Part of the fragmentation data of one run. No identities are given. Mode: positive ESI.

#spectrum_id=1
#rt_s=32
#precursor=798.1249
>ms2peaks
(160.0763, 1.00)
(161.0791, 0.14)
(177.1023, 0.23)
(622.0304, 0.13)
$$$$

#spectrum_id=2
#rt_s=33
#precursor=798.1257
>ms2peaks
(160.0764, 1.00)
(161.0786, 0.10)
(177.1026, 0.23)
(622.0307, 0.15)
$$$$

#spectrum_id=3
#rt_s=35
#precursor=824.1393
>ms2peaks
(174.0916, 0.25)
(186.0918, 0.68)
(187.0942, 0.11)
(203.0526, 0.26)
(203.1181, 1.00)
(204.1213, 0.14)
(622.0283, 0.07)
(644.0100, 0.10)
$$$$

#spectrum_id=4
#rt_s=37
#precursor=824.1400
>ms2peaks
(174.0923, 0.22)
(186.0915, 0.70)
(187.0941, 0.11)
(203.0532, 0.17)
(203.1182, 1.00)
(204.1214, 0.15)
(644.0126, 0.06)
$$$$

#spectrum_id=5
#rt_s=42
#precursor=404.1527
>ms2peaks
(140.0680, 0.07)
(242.1016, 0.06)
(274.0881, 0.03)
(314.1174, 0.02)
(344.1323, 0.03)
(386.1414, 0.07)
(404.1530, 1.00)
$$$$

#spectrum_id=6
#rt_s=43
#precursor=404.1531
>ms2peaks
(242.0988, 0.03)
(274.0917, 0.04)
(314.1200, 0.03)
(386.1413, 0.04)
(387.1535, 0.03)
(404.1527, 1.00)
$$$$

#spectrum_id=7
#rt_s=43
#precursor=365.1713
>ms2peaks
(109.0283, 0.04)
(126.0541, 0.08)
(127.0393, 0.05)
(156.0669, 0.20)
(174.0772, 1.00)
(175.0783, 0.06)
(184.0952, 0.04)
(186.0913, 0.14)
(188.0711, 0.05)
(203.0542, 0.08)
(230.0808, 0.04)
(365.1763, 0.06)
$$$$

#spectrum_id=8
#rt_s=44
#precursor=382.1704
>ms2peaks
(97.0294, 0.06)
(109.0276, 0.10)
(127.0373, 0.08)
(160.0758, 0.35)
(162.0221, 0.05)
(176.0722, 0.11)
(188.0918, 0.06)
(200.0452, 0.07)
(202.1056, 0.08)
(203.0522, 1.00)
(203.1188, 0.08)
(219.1125, 0.06)
(220.1178, 0.08)
(231.1069, 0.09)
(345.1441, 0.27)
(346.1458, 0.12)
(363.1545, 0.19)
(364.1607, 0.06)
$$$$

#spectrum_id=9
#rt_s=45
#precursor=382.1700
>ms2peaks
(109.0303, 0.07)
(127.0380, 0.05)
(160.0770, 0.32)
(161.0370, 0.04)
(174.0930, 0.06)
(174.9675, 0.05)
(184.0813, 0.05)
(189.0098, 0.07)
(200.0457, 0.06)
(202.1077, 0.16)
(203.0527, 1.00)
(203.1160, 0.10)
(204.0538, 0.05)
(220.1166, 0.07)
(231.1156, 0.07)
(345.1436, 0.16)
(346.1516, 0.07)
(363.1534, 0.12)
$$$$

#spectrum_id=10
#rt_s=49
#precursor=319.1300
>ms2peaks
(140.0690, 0.09)
(160.0760, 0.16)
(200.0713, 0.05)
(228.0651, 0.07)
(229.0970, 0.34)
(230.1013, 0.06)
(240.0893, 0.07)
(253.0961, 0.09)
(257.0929, 0.58)
(258.0944, 0.13)
(271.1089, 0.04)
(283.1060, 0.08)
(301.1175, 1.00)
(302.1216, 0.19)
(303.1259, 0.05)
(319.1297, 0.14)
$$$$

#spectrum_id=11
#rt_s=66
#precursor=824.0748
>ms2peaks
(188.0694, 0.06)
(203.0522, 1.00)
(203.1166, 0.10)
(204.0537, 0.05)
(622.0279, 0.12)
(644.0101, 0.39)
(645.0084, 0.09)
$$$$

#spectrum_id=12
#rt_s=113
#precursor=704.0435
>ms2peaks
(602.0213, 0.10)
(622.0417, 0.08)
(643.8278, 0.05)
(643.9287, 0.05)
(644.0095, 1.00)
(645.0119, 0.09)
$$$$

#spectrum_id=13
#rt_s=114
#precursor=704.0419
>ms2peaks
(582.0278, 0.04)
(602.0123, 0.04)
(603.0190, 0.04)
(643.9197, 0.05)
(644.0115, 1.00)
(645.0156, 0.16)
$$$$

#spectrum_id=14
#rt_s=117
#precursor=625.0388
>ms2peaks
(477.9886, 0.04)
(540.0063, 0.10)
(622.0288, 1.00)
(623.0317, 0.19)
$$$$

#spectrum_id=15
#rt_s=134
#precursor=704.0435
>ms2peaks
(602.0293, 0.13)
(644.0123, 1.00)
(645.0161, 0.17)
(646.0255, 0.06)
$$$$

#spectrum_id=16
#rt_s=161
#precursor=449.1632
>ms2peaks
(275.0733, 0.06)
(317.0839, 0.25)
(317.1210, 0.06)
(318.0890, 0.05)
(319.0922, 0.03)
(335.0955, 0.49)
(336.1000, 0.08)
(383.0378, 0.03)
(449.1630, 1.00)
$$$$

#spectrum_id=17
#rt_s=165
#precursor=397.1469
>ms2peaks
(85.0294, 0.03)
(115.9611, 0.06)
(133.9734, 0.08)
(148.0502, 0.03)
(185.0376, 0.03)
(219.0642, 0.07)
(234.0849, 0.31)
(235.0935, 0.28)
(236.0978, 0.05)
(237.0290, 0.05)
(366.1320, 0.05)
(367.1382, 0.03)
(373.9715, 0.03)
(397.1476, 1.00)
$$$$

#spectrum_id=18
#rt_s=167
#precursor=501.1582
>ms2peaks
(139.0379, 0.03)
(163.0390, 0.22)
(177.0530, 0.04)
(181.0508, 0.07)
(317.0851, 0.03)
(471.1130, 0.05)
(501.1574, 1.00)
$$$$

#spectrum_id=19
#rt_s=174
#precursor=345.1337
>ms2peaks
(122.0354, 0.07)
(123.0432, 0.04)
(131.0510, 0.05)
(137.0595, 1.00)
(138.0622, 0.10)
(149.0588, 0.05)
(161.0576, 0.08)
(175.0804, 0.07)
(207.0822, 0.05)
(221.0584, 0.09)
(225.0930, 0.08)
(234.0637, 0.05)
(237.0923, 0.06)
(253.0866, 0.13)
(254.0887, 0.05)
(265.0842, 0.08)
(267.1047, 0.09)
(282.0831, 0.04)
$$$$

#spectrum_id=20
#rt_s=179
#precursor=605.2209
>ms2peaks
(163.0402, 0.04)
(177.0555, 0.10)
(443.1647, 0.21)
(444.1299, 0.04)
(444.1729, 0.03)
(605.2185, 1.00)
$$$$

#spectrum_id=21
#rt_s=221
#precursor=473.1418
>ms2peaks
(203.0675, 0.12)
(219.0643, 0.07)
(246.0496, 0.76)
(247.0550, 0.11)
(473.1430, 1.00)
$$$$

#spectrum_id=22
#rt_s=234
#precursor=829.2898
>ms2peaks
(395.1290, 0.04)
(667.2390, 0.09)
(829.2889, 1.00)
$$$$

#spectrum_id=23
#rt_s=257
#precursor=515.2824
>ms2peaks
(271.0578, 0.04)
(513.2648, 0.14)
(515.2827, 1.00)
$$$$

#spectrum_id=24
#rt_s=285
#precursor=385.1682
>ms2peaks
(144.9949, 0.12)
(165.0384, 0.13)
(179.0175, 0.11)
(229.0512, 0.36)
(241.0555, 0.11)
(245.0470, 0.36)
(255.0680, 0.17)
(257.0803, 0.13)
(265.0555, 0.12)
(267.0688, 0.64)
(268.0721, 0.14)
(269.0851, 0.11)
(283.0631, 0.12)
(285.0784, 1.00)
(286.0837, 0.14)
(349.1456, 0.23)
(367.1569, 0.19)
(369.1907, 0.14)
$$$$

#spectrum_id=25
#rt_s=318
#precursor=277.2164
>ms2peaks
(70.0671, 0.07)
(88.0770, 0.06)
(99.9870, 0.05)
(257.2679, 0.19)
(274.2739, 0.10)
(275.2775, 1.00)
$$$$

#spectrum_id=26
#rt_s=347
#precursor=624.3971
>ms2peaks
(540.0054, 0.11)
(558.0166, 0.04)
(622.0288, 1.00)
$$$$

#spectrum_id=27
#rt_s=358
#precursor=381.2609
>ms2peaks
(171.0625, 0.30)
(172.0638, 0.02)
(173.0774, 0.08)
(381.2612, 1.00)
$$$$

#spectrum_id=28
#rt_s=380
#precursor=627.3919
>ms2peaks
(315.1628, 0.07)
(333.1751, 0.33)
(334.1764, 0.08)
(351.1822, 0.60)
(352.1880, 0.07)
(369.1949, 0.06)
(477.9987, 0.04)
(542.0134, 0.14)
(588.3784, 0.06)
(606.3671, 0.04)
(623.0306, 0.07)
(624.0350, 1.00)
(625.0399, 0.24)
$$$$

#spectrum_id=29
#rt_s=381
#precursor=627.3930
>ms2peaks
(199.1675, 0.05)
(315.1650, 0.11)
(333.1745, 0.97)
(334.1778, 0.15)
(335.1781, 0.06)
(351.1844, 0.86)
(352.1872, 0.21)
(369.1942, 0.05)
(542.0094, 0.13)
(624.0341, 1.00)
(625.0388, 0.14)
$$$$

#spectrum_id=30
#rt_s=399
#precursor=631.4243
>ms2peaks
(317.1774, 0.14)
(335.1889, 1.00)
(336.1927, 0.20)
(353.2001, 0.95)
(354.2034, 0.17)
$$$$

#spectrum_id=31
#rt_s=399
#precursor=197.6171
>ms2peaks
(67.0560, 0.45)
(79.0573, 0.28)
(81.0707, 0.73)
(95.0873, 0.29)
(128.9869, 0.30)
(130.0462, 0.37)
(136.0467, 0.24)
(137.0270, 0.29)
(137.0575, 0.31)
(146.9964, 0.38)
(151.0701, 1.00)
(153.9578, 0.28)
(158.0785, 0.38)
(167.0385, 0.48)
(171.0341, 0.31)
(181.0522, 0.31)
(185.0489, 0.48)
(189.0432, 0.63)
$$$$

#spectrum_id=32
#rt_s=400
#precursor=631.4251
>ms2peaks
(317.1792, 0.14)
(335.1891, 1.00)
(336.1940, 0.19)
(353.1998, 0.99)
(354.2035, 0.20)
$$$$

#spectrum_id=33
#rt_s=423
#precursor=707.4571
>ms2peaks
(644.0164, 0.04)
(707.4548, 1.00)
$$$$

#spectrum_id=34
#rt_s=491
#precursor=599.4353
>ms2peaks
(319.1952, 0.20)
(337.2041, 1.00)
(338.2112, 0.23)
(355.2154, 0.21)
$$$$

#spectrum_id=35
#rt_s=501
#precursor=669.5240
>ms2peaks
(197.0078, 0.04)
(213.0131, 0.03)
(283.2617, 0.11)
(284.2681, 0.05)
(311.2975, 0.15)
(312.2974, 0.03)
(339.2303, 0.48)
(340.2301, 0.09)
(341.2304, 0.06)
(507.4150, 0.39)
(508.4181, 0.12)
(509.4226, 0.04)
(583.4064, 0.06)
(651.5135, 0.06)
(652.5158, 0.04)
(653.4985, 0.08)
(654.4996, 0.04)
(669.5248, 1.00)
$$$$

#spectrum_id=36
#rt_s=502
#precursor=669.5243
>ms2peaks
(213.0052, 0.07)
(267.0915, 0.04)
(283.2654, 0.09)
(311.2972, 0.13)
(312.2988, 0.04)
(339.2279, 0.60)
(340.2337, 0.11)
(415.2281, 0.04)
(507.4185, 0.41)
(508.4191, 0.10)
(583.4119, 0.04)
(584.4217, 0.04)
(601.4866, 0.07)
(652.5193, 0.04)
(653.4988, 0.10)
(654.5154, 0.04)
(669.5248, 1.00)
$$$$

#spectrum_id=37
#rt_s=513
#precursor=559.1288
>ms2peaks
(223.0644, 0.13)
(225.0538, 0.14)
(227.0416, 0.05)
(285.0106, 0.05)
(286.0069, 0.05)
(287.0089, 0.06)
(299.0602, 0.10)
(301.0614, 0.11)
(302.0605, 0.12)
(355.0693, 0.05)
(356.0703, 0.10)
(357.0685, 0.18)
(358.0672, 0.05)
(559.1301, 1.00)
$$$$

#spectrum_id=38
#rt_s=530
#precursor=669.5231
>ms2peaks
(197.0112, 0.05)
(283.2611, 0.06)
(311.2903, 0.11)
(312.3025, 0.04)
(339.2279, 0.48)
(340.2314, 0.10)
(341.2280, 0.04)
(415.2269, 0.04)
(507.4151, 0.32)
(508.4234, 0.11)
(509.4187, 0.06)
(583.4212, 0.04)
(584.4210, 0.04)
(653.4925, 0.05)
(654.5010, 0.03)
(666.6444, 0.04)
(667.5056, 0.03)
(669.5242, 1.00)
$$$$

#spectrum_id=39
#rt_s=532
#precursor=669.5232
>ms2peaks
(69.0467, 0.03)
(197.0107, 0.03)
(283.2632, 0.07)
(311.2946, 0.17)
(339.2273, 0.55)
(340.2280, 0.12)
(341.2284, 0.03)
(415.2213, 0.03)
(507.4176, 0.41)
(508.4173, 0.18)
(509.4249, 0.06)
(583.4189, 0.03)
(584.4360, 0.03)
(601.4892, 0.04)
(652.5348, 0.03)
(653.4922, 0.05)
(655.5027, 0.03)
(669.5250, 1.00)
$$$$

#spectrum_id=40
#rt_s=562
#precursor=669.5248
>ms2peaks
(197.0081, 0.03)
(311.2948, 0.14)
(339.2277, 0.43)
(340.2293, 0.10)
(415.2286, 0.05)
(416.2299, 0.03)
(507.4171, 0.41)
(508.4186, 0.19)
(509.4188, 0.03)
(583.4144, 0.05)
(584.4230, 0.03)
(601.4889, 0.05)
(602.4878, 0.03)
(651.5061, 0.03)
(652.5138, 0.04)
(653.5001, 0.06)
(654.4926, 0.04)
(669.5242, 1.00)
$$$$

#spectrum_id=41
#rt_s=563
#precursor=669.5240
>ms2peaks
(197.0135, 0.03)
(213.0071, 0.04)
(229.0015, 0.04)
(283.2622, 0.06)
(311.2939, 0.10)
(339.2278, 0.36)
(340.2297, 0.13)
(341.2318, 0.03)
(415.2264, 0.04)
(507.4154, 0.34)
(508.4196, 0.16)
(509.4165, 0.05)
(583.4127, 0.04)
(584.4134, 0.05)
(601.4824, 0.04)
(653.4946, 0.07)
(654.4981, 0.04)
(669.5242, 1.00)
$$$$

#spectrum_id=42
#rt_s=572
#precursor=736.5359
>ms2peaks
(736.5333, 1.00)
$$$$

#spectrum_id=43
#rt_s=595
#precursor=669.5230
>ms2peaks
(197.0132, 0.03)
(229.0026, 0.03)
(283.2650, 0.05)
(311.2976, 0.15)
(312.2977, 0.04)
(339.2290, 0.35)
(340.2326, 0.09)
(341.2253, 0.03)
(415.2275, 0.06)
(507.4180, 0.25)
(508.4138, 0.15)
(509.4238, 0.04)
(583.4128, 0.07)
(601.4852, 0.07)
(651.5095, 0.04)
(653.5021, 0.05)
(654.5026, 0.04)
(669.5252, 1.00)
$$$$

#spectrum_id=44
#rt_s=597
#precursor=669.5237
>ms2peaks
(213.0077, 0.04)
(229.0011, 0.03)
(281.1058, 0.03)
(283.2662, 0.05)
(311.2986, 0.15)
(312.2976, 0.03)
(339.2272, 0.36)
(340.2284, 0.09)
(341.2233, 0.03)
(415.2227, 0.04)
(507.4185, 0.31)
(508.4210, 0.11)
(509.4246, 0.05)
(583.4161, 0.03)
(651.5207, 0.04)
(653.5017, 0.06)
(654.4941, 0.03)
(669.5242, 1.00)
$$$$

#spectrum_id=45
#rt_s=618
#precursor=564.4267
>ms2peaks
(136.0623, 1.00)
(137.0648, 0.07)
(165.0907, 0.26)
(166.0962, 0.06)
(281.2968, 0.07)
(282.2788, 0.39)
(283.2835, 0.09)
(299.3101, 0.05)
(309.3297, 0.10)
(310.3104, 0.29)
(311.3183, 0.05)
(327.3346, 0.10)
(328.3417, 0.04)
$$$$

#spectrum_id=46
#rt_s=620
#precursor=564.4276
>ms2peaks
(136.0625, 1.00)
(137.0669, 0.04)
(165.0914, 0.13)
(281.2957, 0.06)
(282.2781, 0.15)
(283.2796, 0.05)
(299.3041, 0.06)
(309.3318, 0.07)
(310.3108, 0.25)
(327.3365, 0.10)
$$$$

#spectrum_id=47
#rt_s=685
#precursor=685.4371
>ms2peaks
(685.4363, 1.00)
$$$$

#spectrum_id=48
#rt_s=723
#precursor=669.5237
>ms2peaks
(158.9646, 0.06)
(226.9510, 0.11)
(283.2638, 0.08)
(311.2968, 0.15)
(312.3002, 0.06)
(339.1966, 0.06)
(339.2291, 0.48)
(340.2317, 0.09)
(415.2347, 0.07)
(507.4155, 0.42)
(508.4167, 0.16)
(509.4187, 0.08)
(667.5049, 0.06)
(669.5237, 1.00)
$$$$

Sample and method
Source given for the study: food metagenome
MS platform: maXis
Preparation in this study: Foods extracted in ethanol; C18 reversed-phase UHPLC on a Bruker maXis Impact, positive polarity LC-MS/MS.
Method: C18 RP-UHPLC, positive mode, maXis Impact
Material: food
Extract: ethanol
Dose: 25x dilution
Title: FOOD Project - Plate 1
Keywords: Global FoodOmics, plate_1, simple and complex
